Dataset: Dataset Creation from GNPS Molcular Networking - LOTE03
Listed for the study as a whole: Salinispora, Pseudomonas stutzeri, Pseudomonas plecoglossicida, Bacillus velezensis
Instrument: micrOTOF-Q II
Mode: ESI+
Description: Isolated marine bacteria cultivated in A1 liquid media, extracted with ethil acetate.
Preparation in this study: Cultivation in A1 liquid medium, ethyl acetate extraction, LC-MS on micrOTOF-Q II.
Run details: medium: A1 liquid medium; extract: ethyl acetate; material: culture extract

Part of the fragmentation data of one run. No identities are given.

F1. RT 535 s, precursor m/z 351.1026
103.057[183];104.049[339];130.065[977];132.041[178];133.044[185]
136.061[235];255.081[193];258.080[198];259.092[294];260.090[309]
272.040[198];272.105[225];287.086[764];289.101[756];290.101[230]
304.014[487];304.113[215];305.010[178];305.115[274];315.085[1310]
316.082[485];331.172[175];333.085[6973];334.096[1713];335.116[339]
336.131[225];349.176[704];351.101[10000]

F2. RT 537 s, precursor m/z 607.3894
96.075[603];100.105[892];110.092[194];114.089[278];345.158[352]
364.240[1576];365.242[377];375.208[194];391.128[273];413.219[803]
414.226[346];431.235[2888];432.235[919];433.249[624];444.268[545]
449.243[1255];450.241[621];451.260[576];462.274[798];463.275[398]
464.284[293];558.338[239];576.346[218];578.354[1274];579.357[396]
589.371[467];590.393[273];607.385[10000]

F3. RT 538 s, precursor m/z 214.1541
89.030[1826];90.031[2415];91.048[2507];92.046[2693];93.059[2756]
96.036[2477];97.005[1300];98.053[10000];103.054[6997];106.028[1517]
108.059[1300];109.026[2539];111.062[3096];115.051[3096];118.063[2878]
120.046[1115];121.069[991];123.084[2013];125.061[1238];128.054[3684]
130.067[6504];138.992[1146];139.125[1022];141.062[1177];168.095[1796]
168.168[2725];181.076[991];182.093[1610]

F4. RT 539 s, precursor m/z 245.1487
91.048[518];93.062[202];97.039[327];98.053[3020];99.057[189]
102.042[150];103.051[4727];104.053[490];105.066[394];112.023[444]
118.062[140];119.069[132];120.079[10000];121.081[1236];125.068[538]
126.067[199];131.048[289];137.071[430];153.066[773];154.074[2084]
155.079[151];172.115[185]

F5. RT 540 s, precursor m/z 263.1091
89.031[412];91.044[688];96.076[283];97.078[301];98.047[583]
102.038[307];103.050[5640];104.056[1536];105.036[1536];115.048[1425]
116.046[2500];117.052[670];118.042[344];119.046[412];120.051[577]
128.048[836];130.061[10000];131.077[731];136.108[313];140.044[454]
150.039[276];154.069[442];158.062[4380];159.048[381];172.039[381]
202.085[491];247.070[350];261.099[2144]

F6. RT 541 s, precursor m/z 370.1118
103.051[731];104.047[501];120.043[1389];130.059[2155];131.065[306]
132.046[687];158.062[792];174.056[372];175.057[260];186.055[274]
258.084[396];259.085[2329];260.080[378];271.080[586];273.117[252]
277.087[254];287.081[3929];288.081[510];305.092[3866];306.090[436]
312.122[458];315.080[3248];316.070[663];333.087[4754];334.090[1256]
351.114[892];368.168[284];370.113[10000]

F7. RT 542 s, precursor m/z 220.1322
94.032[258];97.046[732];98.029[750];99.028[155];107.031[424]
108.017[3149];109.042[152];110.034[372];119.032[554];124.062[392]
125.043[1376];126.043[112];135.025[590];136.061[382];137.045[158]
152.058[10000];153.057[767];154.063[113];164.058[3132];165.060[386]

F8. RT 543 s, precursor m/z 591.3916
96.074[726];100.103[837];130.061[936];136.055[352];152.054[622]
164.052[476];292.173[927];317.055[346];318.055[488];320.158[1973]
345.048[814];346.064[723];350.147[1592];354.111[357];364.234[575]
365.242[334];372.145[4446];373.150[1482];415.239[2856];416.237[610]
433.244[3787];434.251[1412];446.288[1543];447.284[613];560.349[4177]
561.354[901];562.355[607];591.389[10000]

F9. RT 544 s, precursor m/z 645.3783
96.076[1272];97.077[423];100.103[869];343.127[428];364.236[1426]
365.246[546];399.131[917];411.178[3589];412.193[917];413.189[934]
426.151[471];428.209[397];429.193[4541];430.190[865];431.185[1117]
447.226[388];448.228[597];466.244[737];467.232[437];484.241[620]
500.259[617];587.340[314];614.335[1394];615.334[748];616.332[706]
642.396[2480];643.403[2366];645.377[10000]

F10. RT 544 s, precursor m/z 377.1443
94.058[180];120.073[275];156.063[188];159.094[381];186.096[194]
244.091[184];256.098[475];257.102[8994];258.110[1333];260.082[275]
274.115[373];282.085[2239];283.092[561];290.101[309];300.097[1492]
316.127[265];317.116[1046];334.133[281];341.115[367];343.104[251]
358.132[231];359.144[293];360.119[10000];361.124[2102];362.122[242]
363.130[188];375.136[671];377.142[6411]

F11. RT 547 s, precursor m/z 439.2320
105.048[2476];110.067[1824];125.042[6841];136.062[4072];152.051[10000]
153.059[4495];164.057[7427];220.124[1792];260.140[1987];262.147[2964]
274.032[2443];278.122[1759];287.188[2019];292.087[1921];295.142[2605]
306.097[1759];310.120[1890];323.101[2313];333.146[2476];347.107[3257]
350.119[2898];392.140[2216];403.117[2313];421.135[1954];422.131[3584]
424.135[1987];433.206[2605];437.156[9155]

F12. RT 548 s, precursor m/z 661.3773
100.107[333];132.045[155];284.075[392];316.107[203];321.251[279]
331.119[153];341.107[201];377.141[535];409.166[1787];410.170[675]
411.160[589];412.161[178];414.340[158];427.178[3352];428.181[975]
429.175[1276];430.179[225];440.216[226];445.190[1598];446.184[527]
447.185[522];459.217[165];485.212[294];498.253[267];516.255[272]
603.328[282];643.359[307];661.372[10000]

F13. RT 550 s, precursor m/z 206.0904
91.043[2377];94.053[369];98.020[303];102.035[843];103.050[4961]
104.046[1620];105.071[521];106.098[341];107.063[426];108.062[474]
115.053[5220];116.057[1610];117.051[4829];118.063[6411];119.056[388]
128.042[843];129.038[454];130.061[10000];131.065[720];134.096[464]
136.065[417];143.076[654];144.095[350];146.073[748];147.104[625]
162.056[379];172.025[417];175.057[303]

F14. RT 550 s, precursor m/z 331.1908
91.051[871];96.073[1293];100.108[10000];101.109[858];107.063[1248]
118.057[781];120.066[749];132.067[589];278.147[5693];279.131[634]
284.106[1082];285.103[710];286.120[736];287.148[2062];288.115[890]
304.110[1766];306.672[3027];307.171[1332];307.663[820];308.151[1108]
312.124[1626];313.115[666];314.121[903];315.145[679];315.662[1786]
316.167[934];316.677[1306];329.129[864]

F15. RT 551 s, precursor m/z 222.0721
89.032[706];90.038[351];91.048[1488];92.051[163];103.041[176]
104.046[3945];105.041[901];116.046[1031];117.055[3979];118.061[3718]
119.058[353];120.041[422];128.047[1267];129.046[395];130.042[378]
132.044[319];133.051[1921];134.055[317];144.046[214];145.051[538]
146.060[10000];147.064[1144];152.057[817];164.055[396];173.047[207]
174.060[2290];175.060[264];207.044[454]

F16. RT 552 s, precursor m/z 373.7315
92.047[863];94.060[1113];96.074[4951];100.108[3906];103.050[479]
108.075[848];110.076[504];114.086[1951];117.056[832];120.041[10000]
121.049[920];138.053[702];256.090[749];257.102[577];265.131[473]
267.132[588];269.173[5835];270.193[541];296.147[609];311.134[494]
324.148[728];325.156[479];354.163[900];355.144[1071];358.137[640]
360.117[1024];365.208[645];372.144[3032]

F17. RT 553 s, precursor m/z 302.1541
94.053[734];96.070[606];99.046[726];105.057[1003];106.056[1437]
113.097[636];130.064[2268];132.044[778];134.057[636];142.066[576]
255.084[771];256.164[936];257.116[584];259.084[5249];260.097[1917]
264.108[621];271.086[1265];274.155[808];275.122[1198];276.120[591]
282.116[681];283.095[823];284.136[10000];285.118[2695];286.126[831]
287.088[6416];288.089[3923];300.136[2051]

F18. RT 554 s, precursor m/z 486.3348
98.091[5527];99.093[242];361.226[120];379.234[204];395.232[148]
453.277[418];454.279[155];455.291[7617];456.292[2175];457.292[401]
484.316[801];486.332[10000]

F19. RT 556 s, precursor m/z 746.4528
96.073[3502];269.184[1014];286.064[1352];291.079[983];301.081[983]
326.047[1075];333.187[1091];339.184[968];364.227[1767];365.231[1413]
373.121[922];376.174[906];384.171[1674];393.218[10000];394.225[2366]
395.228[1044];402.085[1044];405.133[1198];411.226[7448];412.232[1612]
422.132[1382];426.226[998];433.182[983];462.149[2028];538.329[2733]
569.368[3271];570.394[1275];715.404[1290]

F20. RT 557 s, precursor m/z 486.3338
98.091[6094];99.096[370];284.139[128];286.132[74];347.197[91]
361.236[169];365.222[82];379.240[215];395.229[1199];396.244[302]
426.267[371];427.267[197];449.240[97];453.274[2134];454.277[1153]
455.062[79];455.289[7070];456.294[1838];457.292[390];467.264[81]
484.063[72];484.312[4285];486.331[10000]

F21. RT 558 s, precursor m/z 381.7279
94.058[541];96.072[462];100.108[5952];105.067[484];108.076[500]
110.088[653];117.053[1381];120.043[10000];121.050[1137];124.110[543]
130.068[411];132.074[409];138.055[573];160.078[462];276.089[458]
277.170[8096];289.098[1532];304.197[665];321.250[989];345.125[840]
362.194[431];363.137[1265];380.126[710]

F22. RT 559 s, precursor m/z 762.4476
100.106[228];298.143[227];313.164[248];321.254[305];391.200[3230]
392.209[983];393.207[243];395.210[163];409.211[5884];410.218[1499]
411.227[418];422.242[803];423.240[223];427.221[1616];428.226[450]
440.248[455];480.163[173];536.312[1125];537.314[523];554.323[1302]
555.329[497];567.347[284];585.367[2289];586.365[865];587.367[253]
744.423[316];745.427[170];762.443[10000]

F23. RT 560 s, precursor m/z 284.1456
103.051[1177];104.053[127];115.053[332];117.055[194];128.046[167]
130.064[10000];131.066[1125];132.077[428]

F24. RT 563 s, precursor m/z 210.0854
89.034[494];95.047[629];97.069[955];98.053[3899];102.024[483]
104.045[10000];105.052[2720];106.060[2786];108.071[1078];109.068[1405]
110.052[472];112.015[607];114.089[944];115.051[2090];116.048[809]
118.056[450];121.081[955];122.073[854];130.062[753];132.045[483]
133.077[607];135.100[573];138.117[506];144.001[539];146.072[787]
154.066[539];162.082[517];193.068[652]

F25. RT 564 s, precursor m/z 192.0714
77.037[463];80.036[314];89.026[1151];91.047[523];92.023[658]
94.992[493];96.995[523];98.019[359];103.065[643];103.972[553]
104.047[10000];105.052[5532];106.062[1331];108.102[478];115.068[553]
117.069[448];118.060[1241];118.922[194];119.047[628];120.054[538]
121.065[718];128.050[553];131.052[956];135.060[628];142.055[688]
143.070[643];144.084[388];173.999[359]

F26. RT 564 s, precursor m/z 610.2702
105.053[116];118.060[164];120.078[388];125.069[211];130.063[9956]
131.067[997];132.071[357];144.083[188];150.056[448];159.093[125]
170.065[168];192.074[359];210.083[105];284.140[10000];285.141[1932]
286.147[212];309.124[406];326.145[106];327.136[202];377.186[126]
395.200[159]

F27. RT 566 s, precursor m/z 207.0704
90.041[497];91.040[1066];92.030[2000];93.056[404];102.027[7026]
103.044[667];104.044[7739];105.034[3955];106.055[1120];115.044[1235]
117.052[617];118.051[956];119.038[2524];120.042[10000];121.047[989]
123.087[426];128.058[382];129.044[4470];130.036[9824];131.054[2939]
132.043[4016];133.044[437];137.045[814];147.062[623];159.056[1498]
160.064[3088];161.071[645];177.061[492]

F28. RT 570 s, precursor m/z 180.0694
91.044[331];92.046[1196];93.043[197];94.059[304];95.062[158]
96.078[162];103.053[268];104.037[225];106.062[367];107.064[260]
109.057[280];110.003[225];110.070[351];112.021[178];115.053[225]
118.063[1125];119.058[146];120.042[10000];121.050[1074];122.050[241]
131.062[126];133.078[331];134.005[288];135.090[166];144.048[162]
147.073[126];152.011[189]

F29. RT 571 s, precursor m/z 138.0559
91.061[594];92.045[8887];93.051[786];96.051[579];111.059[445]
118.061[193];120.041[10000];120.135[445];121.047[1172];122.100[134]

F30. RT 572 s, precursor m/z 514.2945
98.092[336];112.110[51];126.089[188];333.192[111];334.196[133]
335.198[54];349.157[130];351.203[72];352.212[201];361.188[256]
362.191[103];363.172[425];364.178[211];367.208[75];377.189[156]
378.195[55];379.201[1726];380.202[356];381.183[293];397.213[1180]
398.213[300];428.258[79];465.237[956];466.242[259];483.249[1116]
484.248[339];485.246[78];514.292[10000]

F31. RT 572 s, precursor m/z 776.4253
100.103[381];120.038[170];309.112[235];375.179[149];377.186[1897]
378.190[672];379.169[140];395.199[3179];396.200[1039];413.208[1714]
414.213[470];445.204[878];446.221[552];463.224[880];464.220[294]
481.241[179];522.289[171];540.298[432];541.319[197];582.268[384]
583.268[190];600.273[797];601.256[548];618.283[332];727.382[222]
728.370[306];745.376[191];776.423[10000]

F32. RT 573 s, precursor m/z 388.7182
96.074[2361];100.108[10000];101.108[558];117.058[1477];120.043[3604]
146.116[1140];160.083[839];262.149[2172];263.116[827];271.163[1309]
277.175[745];282.168[7129];291.171[4639];291.679[1119];303.141[558]
304.673[3755];305.170[1802];309.123[1802];310.132[532];312.153[671]
349.157[692];351.267[582];359.176[682];370.143[623];375.202[635]
377.185[5967];378.187[1456];387.171[1495]

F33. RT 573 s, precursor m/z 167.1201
91.054[1964];94.051[3237];94.998[400];95.052[5054];96.061[2363]
96.999[3091];98.997[2218];105.076[1418];107.923[728];108.019[764]
108.079[1600];109.065[1818];111.050[1382];118.054[1091];120.084[1490]
123.091[1382];123.996[545];124.090[1527];125.000[654];125.072[10000]
126.068[1564];126.841[327];130.055[1672];138.098[691];139.002[1273]

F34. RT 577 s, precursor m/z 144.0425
97.988[2468];112.021[5762];113.030[10000];114.006[1202];115.020[3545]
116.066[1266]

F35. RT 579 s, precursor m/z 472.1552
250.085[655];261.106[682];263.087[992];265.097[3330];266.092[475]
274.072[535];275.104[415];283.103[1093];291.085[600];307.130[452]
309.087[424];317.094[1268];318.075[475];320.118[434];335.103[4954]
336.121[913];338.151[765];339.138[447];351.102[826];354.159[498]
394.112[461];418.103[457];436.127[1683];437.123[876];439.217[457]
454.139[10000];455.138[2744];470.151[1111]

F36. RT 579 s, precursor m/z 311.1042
96.076[1142];100.107[3074];104.050[601];105.061[296];107.051[415]
110.100[387];111.093[399];115.054[612];116.044[775];117.083[356]
118.056[312];120.039[1019];128.046[458];130.031[1505];146.060[1956]
147.073[292];264.096[356];265.087[605];266.130[340];275.085[3730]
276.086[687];282.141[328];292.111[1549];293.110[1245];295.115[387]
295.241[312];309.133[679];311.105[10000]

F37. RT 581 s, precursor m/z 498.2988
98.091[3083];99.093[232];266.109[141];278.136[97];280.206[121]
292.150[77];305.125[72];313.108[71];345.183[80];363.207[325]
365.192[154];377.188[95];379.179[77];381.217[454];382.215[155]
391.198[78];409.216[76];449.243[403];467.253[6846];468.258[1932]
469.261[388];496.227[102];498.296[10000]

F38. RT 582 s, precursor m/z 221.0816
89.031[290];91.050[268];103.052[450];104.047[687];105.055[521]
113.037[1886];114.037[848];115.052[9326];116.047[2007];117.059[509]
123.082[370];128.050[768];129.049[610];130.063[280];132.059[530]
135.093[265];139.055[7114];140.048[10000];141.055[1332];142.056[385]
165.093[475];166.064[1218];167.065[1289];168.063[1073];169.080[1348]
181.069[317];192.077[950];193.081[450]

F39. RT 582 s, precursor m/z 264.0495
91.040[2734];92.021[6753];93.020[2000];96.014[939];97.000[1409]
98.098[898];100.065[1041];103.054[939];104.044[1714];105.066[3674]
112.028[980];113.016[1163];115.057[1285];119.034[10000];120.039[3062]
121.075[1163];124.016[3755];127.041[1082];128.099[857];130.064[816]
137.043[8633];144.058[837];145.053[1470];148.035[1143];149.114[939]
152.007[2123];166.107[816];262.146[2817]

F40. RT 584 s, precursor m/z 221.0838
89.030[205];104.038[184];105.050[195];108.066[171];113.039[993]
114.040[485];115.051[6807];116.054[1041];117.057[533];118.070[171]
127.049[213];128.049[631];129.042[326];134.088[164];135.091[511]
139.053[6953];140.050[10000];141.054[1207];142.061[421];146.066[321]
164.054[320];165.054[377];166.069[1460];167.062[1305];168.072[1234]
169.077[966];192.071[963];193.073[310]

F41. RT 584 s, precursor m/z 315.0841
94.061[114];96.069[163];100.106[1083];102.033[10000];103.040[1016]
104.038[285];105.063[271];107.082[114];116.058[116];120.040[543]
122.091[167];130.056[275];138.050[169];146.102[184];150.043[423]
262.151[147];267.090[469];270.103[128];270.155[118];271.158[173]
280.087[126];287.147[252];288.131[167];294.138[116];296.112[254]
298.064[359];298.161[237];313.147[215]

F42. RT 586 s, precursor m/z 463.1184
94.050[1434];120.043[1919];130.062[1899];244.070[1192];263.087[2020]
264.118[1273];278.078[1333];279.071[1354];283.039[1434];287.082[1595]
297.095[1616];301.116[1434];323.081[1555];324.159[1414];339.115[1555]
340.115[1475];384.131[1354];405.176[1212];411.692[1232];426.141[1354]
443.137[1758];443.318[1273];444.151[1555];445.166[2465];447.149[2627]
448.138[1737];460.254[7759];461.250[10000]

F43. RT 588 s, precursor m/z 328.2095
94.062[213];96.075[828];97.071[206];100.107[5645];101.111[307]
108.074[213];110.093[265];118.062[188];130.055[203];146.112[293]
271.130[173];274.103[388];275.120[182];276.143[374];282.140[351]
288.170[238];289.127[175];291.158[165];296.678[468];303.681[10000]
304.182[4617];304.683[969];310.112[197];311.135[159];312.104[250]
312.686[4033];313.188[1340];313.691[299]

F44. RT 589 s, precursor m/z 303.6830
91.048[1319];94.059[3333];96.083[2062];97.079[1463];98.091[3669]
100.106[5084];103.057[1799];105.066[1823];116.044[1608];118.062[2183]
120.039[5062];130.059[8374];144.083[1295];156.090[1151];258.118[10000]
259.113[2374];260.187[2087];266.111[2351];267.116[1656];271.984[1631]
272.116[5037];273.997[2326];275.983[1895];284.097[1966];285.214[2471]
286.150[6310];287.158[1608];302.156[2422]

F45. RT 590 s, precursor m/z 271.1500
103.051[1444];104.048[4818];105.045[575];115.057[381];116.049[619]
117.058[375];118.058[464];120.040[401];130.063[10000];131.060[1995]
132.056[599];142.059[296];158.059[2283];159.069[8217];160.075[1640]
169.082[377];185.076[1143];199.059[1783];214.076[1255]

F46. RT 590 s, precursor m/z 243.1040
91.049[1126];102.041[741];103.051[10000];104.049[2856];105.051[377]
116.046[3311];117.054[987];118.063[2727];119.063[351];128.047[488]
129.047[311];130.060[1466];131.054[124];134.058[320];142.049[146]
143.059[278];145.076[726];156.064[155];157.064[363];170.076[305]
172.086[646];198.064[120];216.078[104]

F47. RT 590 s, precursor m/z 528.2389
103.054[159];118.060[138];130.064[10000];131.065[962];132.080[223]
145.077[214];170.068[137];172.091[1296];173.090[117];198.072[199]
216.081[195];243.090[762];244.089[277];271.140[104];284.137[169]
286.155[6777];287.158[1031]

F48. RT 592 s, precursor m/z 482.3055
96.075[1190];98.089[354];103.050[468];108.079[131];114.089[3403]
115.088[148];116.045[189];118.063[329];130.061[359];145.075[391]
157.075[123];170.074[136];172.092[762];216.073[185];243.085[874]
271.142[205];361.180[148];379.195[195];433.264[142];435.264[933]
436.271[260];451.260[9316];452.262[2437];453.275[1515];454.281[193]
462.266[124];480.291[971];482.301[10000]

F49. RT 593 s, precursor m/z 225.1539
91.049[934];99.047[798];102.943[849];103.051[3735];104.039[1273]
105.058[1885];106.992[679];108.070[1223];115.050[4397];116.040[1171]
121.038[730];123.073[662];127.098[1002];129.055[1969];130.055[1562]
131.047[2615];132.057[900];140.056[1595];142.066[900];146.098[662]
154.067[10000];155.068[5127];156.068[883];157.070[2310];161.068[747]
181.067[2920];182.089[2666];185.074[1069]

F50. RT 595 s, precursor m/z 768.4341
271.143[1127];272.141[230];286.049[226];329.994[127];348.011[155]
377.183[149];391.192[242];395.202[162];409.228[137];421.103[139]
421.250[233];423.110[147];431.210[124];449.244[2803];450.246[933]
451.253[290];458.515[125];467.255[2368];467.425[170];468.259[972]
469.271[136];496.281[177];497.268[144];498.295[10000];499.059[184]
499.300[2991];500.290[943];501.308[144]

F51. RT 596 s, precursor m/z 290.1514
91.054[1066];92.047[727];94.061[2391];95.012[824];97.006[662]
99.087[10000];100.091[1034];105.064[856];107.065[1244];110.094[662]
112.063[1260];113.057[775];115.065[1115];117.054[2117];120.040[7046]
121.068[1260];127.084[8984];128.057[1697];130.062[759];132.040[3958]
135.044[856];146.058[1713];197.067[1082];270.151[1147];271.053[679]
271.129[1018];274.100[1373];288.141[1196]
